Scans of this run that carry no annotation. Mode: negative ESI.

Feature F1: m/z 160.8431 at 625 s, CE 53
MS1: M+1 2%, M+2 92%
mass/charge | 57.364 | 72.861 | 87.330 | 91.990 | 96.124 | 110.494 | 160.843
I | 6 | 6 | 6 | 10 | 7 | 8 | 100

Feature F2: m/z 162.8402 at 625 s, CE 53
mass/charge | 50.222 | 61.572 | 64.706 | 81.605 | 91.990 | 102.129 | 117.673 | 129.665 | 135.729 | 162.840
I | 9 | 8 | 9 | 9 | 13 | 8 | 8 | 8 | 9 | 100

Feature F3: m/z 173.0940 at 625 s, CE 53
mass/charge | 71.014 | 76.970 | 91.990 | 112.989 | 116.023 | 116.073 | 154.949
I | 17 | 32 | 22 | 21 | 19 | 22 | 100

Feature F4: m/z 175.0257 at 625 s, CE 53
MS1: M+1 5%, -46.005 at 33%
mass/charge | 73.890 | 87.009 | 91.989 | 91.994 | 115.005 | 165.974
I | 25 | 100 | 34 | 35 | 33 | 29

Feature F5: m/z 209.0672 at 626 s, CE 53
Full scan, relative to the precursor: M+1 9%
mass/charge | 62.903 | 106.097 | 125.927 | 132.143 | 144.118 | 152.963 | 153.983 | 195.037 | 198.808
I | 94 | 87 | 100 | 96 | 79 | 96 | 79 | 88 | 82

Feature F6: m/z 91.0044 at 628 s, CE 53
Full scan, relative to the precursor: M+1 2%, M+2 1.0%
mass/charge | 54.229 | 60.393
I | 100 | 87

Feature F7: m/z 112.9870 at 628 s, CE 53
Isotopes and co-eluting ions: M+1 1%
mass/charge | 68.996 | 91.989 | 112.987
I | 100 | 2 | 3

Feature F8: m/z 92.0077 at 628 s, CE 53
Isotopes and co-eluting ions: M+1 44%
mass/charge | 65.662 | 71.990 | 79.325 | 87.839
I | 100 | 96 | 91 | 95

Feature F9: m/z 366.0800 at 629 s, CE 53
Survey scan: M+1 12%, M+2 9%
mass/charge | 70.100 | 74.025 | 115.889 | 120.949 | 143.048 | 224.985
I | 58 | 74 | 60 | 62 | 100 | 69

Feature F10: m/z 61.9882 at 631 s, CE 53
mass/charge | 61.988
I | 100

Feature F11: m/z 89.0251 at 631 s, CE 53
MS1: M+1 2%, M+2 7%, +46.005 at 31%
mass/charge | 52.427 | 54.717 | 55.362 | 60.440 | 65.540 | 71.014 | 80.684 | 87.009 | 89.025
I | 2 | 2 | 2 | 2 | 2 | 3 | 2 | 3 | 100

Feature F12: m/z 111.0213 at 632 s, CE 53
mass/charge | 53.096 | 57.728 | 60.851 | 79.957 | 80.231 | 84.776 | 87.620 | 87.740 | 91.992 | 111.021
I | 13 | 13 | 14 | 14 | 12 | 12 | 12 | 15 | 26 | 100

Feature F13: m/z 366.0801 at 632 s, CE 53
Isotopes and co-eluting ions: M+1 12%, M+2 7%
mass/charge | 91.989 | 122.041 | 143.048 | 231.147 | 263.882 | 352.054 | 359.357
I | 100 | 53 | 57 | 56 | 56 | 65 | 71

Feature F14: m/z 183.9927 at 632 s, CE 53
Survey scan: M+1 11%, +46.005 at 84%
mass/charge | 68.996 | 69.999 | 91.992 | 113.991
I | 100 | 55 | 26 | 15

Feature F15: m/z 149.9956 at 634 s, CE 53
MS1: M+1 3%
mass/charge | 53.083 | 73.093 | 90.932 | 91.989 | 149.996
I | 47 | 48 | 55 | 100 | 77

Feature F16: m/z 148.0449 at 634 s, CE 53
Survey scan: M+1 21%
mass/charge | 82.979 | 83.040 | 91.988 | 91.993 | 100.940 | 101.035 | 135.009
I | 48 | 49 | 76 | 100 | 58 | 53 | 52

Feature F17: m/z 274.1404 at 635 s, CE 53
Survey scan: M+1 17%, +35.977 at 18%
mass/charge | 73.041 | 89.876 | 90.942 | 91.989 | 91.994 | 130.054 | 135.919 | 270.705
I | 100 | 61 | 60 | 98 | 83 | 69 | 66 | 72

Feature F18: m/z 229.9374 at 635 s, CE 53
mass/charge | 51.022 | 68.996 | 69.999 | 97.932 | 112.987 | 113.990 | 114.120 | 193.817
I | 8 | 100 | 42 | 26 | 16 | 13 | 10 | 11

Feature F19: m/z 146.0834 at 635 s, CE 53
mass/charge | 55.883 | 59.717 | 84.047
I | 73 | 73 | 100

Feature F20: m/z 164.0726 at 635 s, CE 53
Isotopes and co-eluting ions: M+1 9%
mass/charge | 53.319 | 54.914 | 59.338 | 59.534 | 75.834 | 90.756 | 130.589 | 135.210 | 147.047 | 164.073
I | 47 | 54 | 55 | 69 | 65 | 63 | 64 | 63 | 81 | 100

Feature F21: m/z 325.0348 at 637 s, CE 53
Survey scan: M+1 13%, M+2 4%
mass/charge | 79.958 | 80.966 | 91.991 | 111.021 | 131.894 | 177.829 | 227.754 | 232.906 | 234.071 | 325.036
I | 6 | 100 | 31 | 70 | 5 | 5 | 5 | 5 | 5 | 29

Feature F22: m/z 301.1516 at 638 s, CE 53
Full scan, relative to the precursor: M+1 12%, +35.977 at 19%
mass/charge | 74.025 | 84.046 | 91.993 | 101.073 | 106.052 | 112.058 | 115.089 | 200.142 | 205.858 | 301.152
I | 100 | 40 | 63 | 53 | 35 | 42 | 65 | 65 | 35 | 62

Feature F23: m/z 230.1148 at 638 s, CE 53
mass/charge | 66.966 | 68.996 | 69.999 | 97.932 | 113.990 | 116.073 | 163.049 | 195.075 | 230.113
I | 16 | 100 | 23 | 23 | 17 | 27 | 15 | 21 | 21

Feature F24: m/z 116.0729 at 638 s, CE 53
mass/charge | 51.928 | 91.097 | 116.073
I | 44 | 49 | 100

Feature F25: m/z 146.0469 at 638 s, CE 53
mass/charge | 51.948 | 59.014 | 74.025 | 85.684 | 119.224 | 127.174
I | 72 | 78 | 92 | 83 | 100 | 100

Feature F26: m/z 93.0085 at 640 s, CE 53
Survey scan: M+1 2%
mass/charge | 54.641 | 60.496 | 62.105 | 64.837 | 65.015 | 93.011
I | 36 | 37 | 39 | 39 | 51 | 100

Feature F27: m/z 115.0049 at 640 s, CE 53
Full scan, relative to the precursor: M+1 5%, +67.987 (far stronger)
mass/charge | 51.426 | 53.066 | 54.676 | 56.670 | 62.627 | 71.014 | 84.523 | 91.988 | 92.447 | 97.201
I | 52 | 54 | 60 | 49 | 64 | 100 | 78 | 69 | 62 | 72

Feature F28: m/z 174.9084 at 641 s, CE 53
mass/charge | 56.027 | 87.010 | 89.018 | 91.991 | 115.006
I | 35 | 85 | 36 | 100 | 49

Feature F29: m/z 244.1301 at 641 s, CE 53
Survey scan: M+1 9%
mass/charge | 52.302 | 53.496 | 54.249 | 54.284 | 59.570 | 80.055 | 101.021 | 244.129
I | 39 | 33 | 45 | 36 | 38 | 39 | 44 | 100

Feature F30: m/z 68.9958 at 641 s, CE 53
mass/charge | 52.932
I | 100

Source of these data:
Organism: Mus musculus
Instrument: Thermo Q Exactive Orbitrap
Study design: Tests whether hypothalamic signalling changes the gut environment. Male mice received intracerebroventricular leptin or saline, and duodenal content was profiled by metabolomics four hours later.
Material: duodenum intestinal content
Treatment: intracerebroventricular leptin
Time: 4 h after injection
Dose: 3 µg per mouse
Sample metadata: sample source: Intestinal content
Project: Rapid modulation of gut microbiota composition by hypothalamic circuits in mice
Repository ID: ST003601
